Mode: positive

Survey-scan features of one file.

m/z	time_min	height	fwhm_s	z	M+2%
330.209	3.02	8.1e0	3	-	-
111.020	3.05	2.5e1	10	-	-
116.067	3.09	1.3e1	6	-	-
157.086	3.12	1.2e1	4	-	-
145.930	3.14	1.5e1	7	-	-
110.019	3.14	1.4e1	5	-	-
111.978	3.15	1.1e1	6	-	-
100.509	3.17	7.1e0	7	-	-
111.984	3.18	1.4e1	6	-	-
112.013	3.19	9.8e0	8	-	-
111.019	3.20	2.1e1	5	-	-
141.958	3.20	4.4e1	7	-	-
223.111	3.20	2.3e1	2	-	-
192.065	3.20	2.2e1	3	-	-
146.067	3.20	1.7e1	3	-	-
159.090	3.20	7.9e0	4	-	-
102.019	3.21	1.7e1	8	-	-
115.969	3.22	1.4e1	4	-	-
483.048	3.24	4.4e1	5	-	-
177.056	3.26	8.1e0	4	-	-
169.973	3.28	1.3e1	4	-	-
100.511	3.29	8.1e0	3	-	-
128.951	3.30	4.5e1	20	1	-
130.011	3.30	1.6e1	4	-	-
156.966	3.30	1.2e1	2	-	-
158.003	3.31	3.0e1	5	-	-
494.163	3.31	2.6e1	3	-	-
130.007	3.31	1.0e1	7	-	-
513.047	3.33	1.8e1	3	-	-
114.976	3.33	1.5e1	2	-	-
117.936	3.34	8.1e0	5	-	-
757.215	3.35	5.1e1	2	-	-
730.149	3.36	2.2e1	4	-	-
158.007	3.37	2.8e1	4	-	-
159.963	3.37	7.1e0	5	-	-
102.015	3.39	9.7e0	7	-	-
599.154	3.41	1.8e1	2	-	-
102.086	3.41	9.1e0	5	-	-
110.020	3.42	1.1e1	2	-	-
158.004	3.43	2.3e1	4	-	-
169.975	3.44	9.1e0	4	-	-
147.046	3.45	4.7e1	5	-	-
111.021	3.45	2.8e1	25	-	-
114.969	3.45	1.6e1	5	-	-
140.988	3.45	7.1e0	5	-	-
141.960	3.46	3.8e1	21	-	-
112.017	3.46	9.1e0	10	-	-
186.953	3.47	2.7e1	7	-	-
130.007	3.48	1.7e1	7	-	-
112.962	3.49	1.3e1	6	-	-
128.952	3.50	4.0e1	9	-	-
111.981	3.50	1.5e1	5	-	-
584.162	3.50	9.9e0	4	-	-
611.154	3.52	5.4e1	4	-	-
130.967	3.53	4.8e1	9	-	-
115.961	3.53	1.1e1	6	-	-
127.078	3.55	2.2e1	3	-	-
117.092	3.55	2.2e1	2	-	-
154.994	3.56	1.3e1	4	-	-
162.023	3.57	1.8e1	2	-	-
154.999	3.57	1.2e1	7	-	-
114.972	3.58	1.2e1	5	-	-
440.178	3.59	9.1e0	4	-	-
158.002	3.59	2.7e1	10	-	-
112.015	3.59	1.0e1	4	-	-
338.550	3.61	1.9e1	4	-	-
597.147	3.62	3.3e1	4	-	-
583.992	3.62	2.0e1	4	-	-
579.135	3.63	4.7e1	4	-	-
693.081	3.63	2.8e1	3	-	-
130.162	3.63	1.6e1	4	-	-
147.046	3.63	8.8e0	3	-	-
117.934	3.63	8.1e0	3	-	-
111.980	3.64	1.3e1	6	-	-
727.195	3.65	4.1e1	5	-	-
110.017	3.67	1.3e1	8	-	-
145.927	3.68	1.4e1	3	-	-
112.966	3.68	8.1e0	4	-	-
128.953	3.69	4.6e1	10	-	-
422.038	3.69	7.1e0	4	-	-
147.045	3.70	2.3e1	4	-	-
565.152	3.70	1.2e1	6	-	-
655.180	3.71	2.5e1	3	-	-
112.962	3.71	1.4e1	3	-	-
112.014	3.71	1.4e1	4	-	-
141.961	3.72	3.6e1	8	-	-
111.018	3.73	3.0e1	9	-	-
102.091	3.73	9.1e0	6	-	-
111.983	3.74	1.9e1	7	-	-
115.963	3.76	9.8e0	4	-	-
460.229	3.76	8.7e0	3	-	-
158.004	3.77	2.4e1	12	-	-
451.124	3.78	1.8e1	4	-	-
265.159	3.79	5.6e1	2	-	-
100.509	3.79	7.1e0	4	-	-
743.201	3.80	2.5e1	5	-	-
339.059	3.80	1.4e1	3	-	-
130.011	3.80	1.0e1	5	-	-
680.073	3.81	3.8e1	3	-	-
318.200	3.81	1.3e1	3	-	-
407.171	3.81	1.2e1	7	-	-
676.057	3.81	8.1e0	3	-	-
681.064	3.81	3.3e1	3	-	-
338.547	3.81	2.8e1	3	-	-
614.153	3.81	2.7e1	4	-	-
634.562	3.81	1.8e1	5	-	-
406.160	3.82	3.2e1	7	-	-
583.350	3.82	1.7e1	5	-	-
728.207	3.84	2.4e1	2	-	-
130.005	3.86	1.2e1	13	-	-
1163.303	3.86	2.8e1	6	-	-
608.099	3.87	5.5e1	7	-	-
1741.414	3.87	1.3e1	4	-	-
601.634	3.88	7.1e0	5	-	-
566.880	3.89	2.9e1	4	-	-
1182.216	3.90	4.2e1	4	-	-
587.127	3.91	4.1e1	4	-	-
609.145	3.94	5.2e1	5	-	-
667.071	3.94	3.9e1	3	-	-
649.111	3.94	2.2e1	3	-	-
634.135	3.94	1.6e1	4	-	-
112.015	3.96	9.1e0	7	-	-
142.963	3.97	8.1e0	2	-	-
105.035	3.97	7.2e0	2	-	-
640.268	3.97	2.7e1	3	-	-
115.966	3.97	1.1e1	4	-	-
757.216	3.98	5.4e1	3	-	-
552.295	3.98	3.3e1	3	-	-
758.187	3.98	1.6e1	5	-	-
147.044	3.98	1.6e1	6	-	-
128.952	4.00	4.1e1	9	-	-
158.006	4.00	2.8e1	6	-	-
110.014	4.01	8.1e0	4	-	-
186.960	4.02	3.8e1	8	-	-
145.921	4.03	7.1e0	4	-	-
209.152	4.03	3.7e1	3	-	-
112.017	4.03	1.6e1	3	-	-
159.967	4.03	1.2e1	9	-	-
272.112	4.04	2.6e1	3	-	-
100.509	4.04	9.9e0	11	-	-
114.975	4.04	8.1e0	2	-	-
141.961	4.05	4.6e1	30	-	-
111.020	4.05	3.4e1	24	-	-
177.054	4.05	1.1e1	4	-	-
660.109	4.06	1.2e1	4	-	-
587.137	4.08	4.4e1	3	-	-
665.063	4.08	3.6e1	2	-	-
664.071	4.08	2.9e1	4	-	-
431.103	4.13	3.5e1	4	-	-
322.173	4.13	2.2e1	3	-	-
142.963	4.13	7.1e0	4	-	-
158.004	4.13	2.2e1	4	-	-
548.010	4.13	1.7e1	3	-	-
115.959	4.13	1.1e1	5	-	-
169.976	4.13	8.1e0	5	-	-
117.965	4.13	7.1e0	5	-	-
151.040	4.14	5.2e1	3	-	-
102.092	4.14	8.1e0	6	-	-
1185.208	4.17	3.2e1	3	-	-
776.116	4.17	1.3e1	5	-	-
563.961	4.17	8.2e0	4	-	-
593.114	4.18	3.2e1	3	-	-
665.060	4.18	3.0e1	3	-	-
664.069	4.19	4.1e1	3	-	-
588.145	4.19	2.5e1	4	-	-
565.374	4.19	1.8e1	2	-	-
574.084	4.19	7.1e0	3	-	-
612.156	4.19	1.2e1	3	-	-
155.067	4.20	8.1e0	4	-	-
159.965	4.21	9.1e0	3	-	-
484.231	4.22	3.1e1	3	-	-
139.025	4.22	8.1e0	5	-	-
177.053	4.23	2.5e1	3	-	-
102.014	4.23	8.1e0	6	-	-
110.015	4.23	8.1e0	6	-	-
757.206	4.24	3.3e1	4	-	-
111.981	4.24	1.6e1	6	-	-
347.066	4.24	9.9e0	3	-	-
171.991	4.24	8.1e0	3	-	-
128.952	4.24	3.9e1	4	-	-
112.017	4.24	1.7e1	4	-	-
139.025	4.24	8.1e0	5	-	-
186.958	4.26	2.7e1	10	-	-
171.987	4.27	1.1e1	3	-	-
529.040	4.30	3.3e1	4	-	-
619.124	4.30	3.0e1	5	-	-
1211.297	4.30	2.9e1	3	1	96
633.122	4.30	2.8e1	3	-	-
945.646	4.30	2.5e1	3	-	-
102.013	4.30	8.1e0	4	-	-
597.692	4.31	3.9e1	4	-	-
151.042	4.32	8.1e0	4	-	-
111.018	4.33	3.5e1	11	-	-
694.089	4.33	1.2e1	3	-	-
788.263	4.33	8.1e0	5	-	-
112.963	4.34	1.6e1	8	-	-
169.980	4.35	1.5e1	3	-	-
156.967	4.35	8.4e0	4	-	-
158.005	4.35	2.7e1	10	-	-
130.009	4.35	1.5e1	5	-	-
114.974	4.35	1.1e1	4	-	-
612.162	4.35	1.0e1	5	-	-
145.928	4.36	1.4e1	3	-	-
110.014	4.36	1.2e1	4	-	-
186.955	4.37	2.5e1	3	-	-
102.018	4.37	1.1e1	6	-	-
742.197	4.38	2.3e1	2	-	-
795.173	4.38	8.2e0	4	-	-
779.165	4.40	2.9e1	3	-	-
147.043	4.40	1.7e1	3	-	-
406.563	4.40	1.3e1	2	-	-
484.231	4.41	5.6e1	2	-	-
856.082	4.41	7.3e0	4	-	-
102.092	4.41	7.1e0	5	-	-
156.978	4.42	1.0e1	4	-	-
647.150	4.43	4.9e1	4	-	-
1303.248	4.43	4.3e1	3	-	-
559.049	4.43	2.5e1	3	-	-
177.056	4.43	2.0e1	4	-	-
111.979	4.43	1.4e1	4	-	-
341.040	4.43	1.2e1	4	-	-
819.192	4.44	4.6e1	3	-	-
1464.245	4.44	2.1e1	3	-	-
579.167	4.46	5.5e1	5	-	-
128.952	4.46	4.6e1	11	-	-
804.764	4.46	1.8e1	5	-	-
796.426	4.46	7.1e0	2	-	-
804.414	4.47	2.9e1	4	-	-
736.731	4.48	2.5e1	3	-	-
111.985	4.48	1.3e1	4	-	-
738.090	4.48	8.1e0	3	-	-
112.013	4.49	2.1e1	12	-	-
611.157	4.50	2.9e1	5	-	-
130.008	4.50	1.6e1	8	-	-
114.971	4.50	9.1e0	11	-	-
169.976	4.51	1.8e1	5	-	-
318.174	4.52	1.5e1	4	-	-
801.214	4.52	4.8e1	4	-	-
112.017	4.52	1.8e1	7	-	-
158.004	4.53	2.5e1	6	-	-
578.157	4.53	1.1e1	5	-	-
463.100	4.53	7.4e0	3	-	-
435.125	4.57	2.1e1	4	-	-
186.956	4.57	2.6e1	4	-	-
609.185	4.58	3.0e1	5	-	-
156.966	4.58	7.1e0	6	-	-
111.988	4.59	1.5e1	7	-	-
100.508	4.59	8.1e0	3	-	-
102.089	4.59	7.1e0	5	-	-
788.198	4.60	3.4e1	5	-	-
163.135	4.62	2.6e1	4	-	-
378.098	4.62	2.2e1	4	-	-
581.149	4.63	2.7e1	5	-	-
145.925	4.63	9.8e0	6	-	-
158.002	4.64	2.1e1	2	-	-
401.139	4.64	1.1e1	3	-	-
193.085	4.65	1.9e1	3	-	-
111.982	4.65	1.4e1	5	-	-
143.039	4.65	1.1e1	5	-	-
559.146	4.66	2.7e1	4	-	-
137.060	4.66	2.6e1	3	-	-
169.986	4.66	7.3e0	4	-	-
526.090	4.67	1.8e1	3	-	-
102.013	4.68	1.1e1	10	-	-
609.168	4.68	3.6e1	3	-	-
115.964	4.68	1.6e1	5	-	-
141.961	4.69	3.5e1	3	-	-
289.984	4.69	2.9e1	3	-	-
130.010	4.69	1.4e1	4	-	-
423.126	4.69	9.5e0	3	-	-
577.147	4.70	5.6e1	9	-	-
540.243	4.70	2.5e1	3	-	-
114.971	4.70	1.4e1	6	-	-
102.090	4.72	8.1e0	5	-	-
111.985	4.74	2.0e1	8	-	-
832.212	4.74	1.7e1	4	-	-
578.156	4.74	1.7e1	5	-	-
112.016	4.74	1.7e1	5	-	-
159.960	4.74	8.1e0	3	-	-
158.004	4.75	3.0e1	5	-	-
241.884	4.75	8.1e0	5	-	-
111.520	4.75	7.1e0	3	-	-
655.181	4.76	5.5e1	4	-	-
448.094	4.76	1.5e1	4	-	-
802.241	4.78	2.3e1	3	-	-
141.962	4.79	3.9e1	8	1	-
112.960	4.79	1.4e1	7	-	-
139.989	4.79	9.1e0	7	-	-
596.171	4.80	1.9e1	4	-	-
408.175	4.80	1.3e1	5	-	-
577.157	4.82	5.6e1	5	-	-
141.958	4.82	4.6e1	9	-	-
679.092	4.85	2.1e1	4	-	-
854.128	4.85	5.6e1	4	-	-
186.960	4.85	2.3e1	4	-	-
209.155	4.85	1.7e1	3	-	-
112.015	4.85	1.6e1	2	-	-
375.007	4.86	3.8e1	3	-	-
800.198	4.86	2.5e1	4	-	-
102.013	4.86	1.0e1	8	-	-
165.056	4.87	3.1e1	4	-	-
1572.432	4.87	2.1e1	3	-	-
195.067	4.87	2.1e1	4	-	-
211.130	4.87	1.8e1	3	-	-
1564.313	4.88	2.9e1	4	1	-
771.836	4.88	2.0e1	4	-	-
624.279	4.88	1.9e1	5	-	-
839.601	4.88	8.1e0	3	-	-
793.189	4.89	5.0e1	5	-	-
413.068	4.89	4.3e1	3	-	-
797.658	4.89	4.1e1	4	1	-
1594.291	4.89	2.9e1	4	-	-
649.077	4.90	3.4e1	3	-	-
770.208	4.90	3.4e1	4	-	-
414.059	4.90	2.1e1	3	-	-
819.193	4.90	9.1e0	5	-	-
625.177	4.91	4.4e1	2	-	-
158.004	4.91	2.6e1	5	-	-
510.138	4.92	2.7e1	3	-	-
156.965	4.92	1.2e1	4	-	-
130.009	4.92	1.0e1	4	-	-
143.034	4.92	9.1e0	3	-	-
578.023	4.93	9.0e0	3	-	-
463.123	4.94	3.6e1	3	-	-
207.063	4.96	2.9e1	4	-	-
114.969	4.96	1.1e1	5	-	-
102.092	4.96	8.1e0	5	-	-
158.000	4.96	3.6e1	9	-	-
112.014	4.96	1.8e1	3	-	-
594.277	4.96	1.6e1	5	-	-
169.979	4.96	1.3e1	8	-	-
100.512	4.96	8.1e0	5	-	-
141.962	5.00	4.6e1	8	-	-
596.161	5.00	2.2e1	11	-	-
114.975	5.00	1.7e1	2	-	-
110.017	5.00	1.6e1	11	-	-
672.188	5.01	2.8e1	3	-	-
177.058	5.01	1.0e1	5	-	-
594.263	5.01	2.5e1	4	-	-
509.154	5.01	8.1e0	4	-	-
115.966	5.02	1.7e1	12	-	-
569.307	5.04	4.3e1	4	-	-
331.079	5.06	2.6e1	6	-	-
171.995	5.07	1.5e1	6	-	-
595.169	5.07	4.8e1	5	1	-
186.959	5.07	4.4e1	21	-	-
596.276	5.07	2.1e1	4	-	-
332.072	5.07	7.1e0	4	-	-
156.971	5.08	1.0e1	10	-	-
169.977	5.09	1.3e1	10	-	-
509.134	5.10	5.6e1	4	-	-
110.016	5.11	1.3e1	6	-	-
561.171	5.11	7.1e0	2	-	-
112.016	5.12	1.9e1	15	-	-
139.990	5.12	9.1e0	4	-	-
139.986	5.12	8.6e0	10	-	-
594.277	5.13	2.6e1	4	-	-
787.204	5.14	3.1e1	5	-	-
133.101	5.14	2.4e1	3	-	-
191.144	5.15	3.2e1	4	-	-
552.259	5.15	2.7e1	5	-	-
596.159	5.15	1.5e1	4	-	-
114.975	5.15	1.2e1	5	-	-
130.012	5.15	1.2e1	3	-	-
145.931	5.15	1.1e1	4	-	-
115.966	5.16	1.5e1	8	-	-
100.510	5.16	1.1e1	10	-	-
594.261	5.17	3.1e1	7	-	-
143.043	5.18	8.1e0	4	-	-
336.190	5.18	2.9e1	4	-	-
336.185	5.19	2.2e1	4	-	-
111.981	5.20	1.9e1	7	-	-
372.082	5.21	1.3e1	3	-	-
504.192	5.21	1.2e1	3	-	-
433.111	5.22	2.4e1	3	-	-
102.020	5.22	1.4e1	5	-	-
141.959	5.23	4.5e1	15	-	-
401.158	5.23	2.2e1	5	-	-
341.135	5.23	1.1e1	3	-	-
158.007	5.25	3.1e1	3	-	-
123.045	5.25	2.4e1	3	-	-
550.239	5.25	1.4e1	3	-	-
110.021	5.25	1.2e1	6	-	-
102.009	5.25	1.1e1	5	-	-
105.034	5.26	3.2e1	3	-	-
111.019	5.28	4.8e1	56	-	-
149.025	5.28	2.5e1	5	-	-
579.173	5.29	1.1e1	4	-	-
589.074	5.29	2.2e1	4	-	-
111.985	5.30	1.9e1	4	-	-
636.047	5.30	1.7e1	3	-	-
605.078	5.30	1.1e1	3	-	-
1041.168	5.31	3.5e1	3	-	-
757.191	5.31	2.4e1	4	-	-
522.243	5.32	4.4e1	4	-	-
1530.308	5.32	3.6e1	3	-	-
633.074	5.32	2.5e1	4	-	-
182.980	5.32	7.6e0	3	-	-
525.117	5.33	3.5e1	4	-	-
689.205	5.33	1.8e1	4	-	-
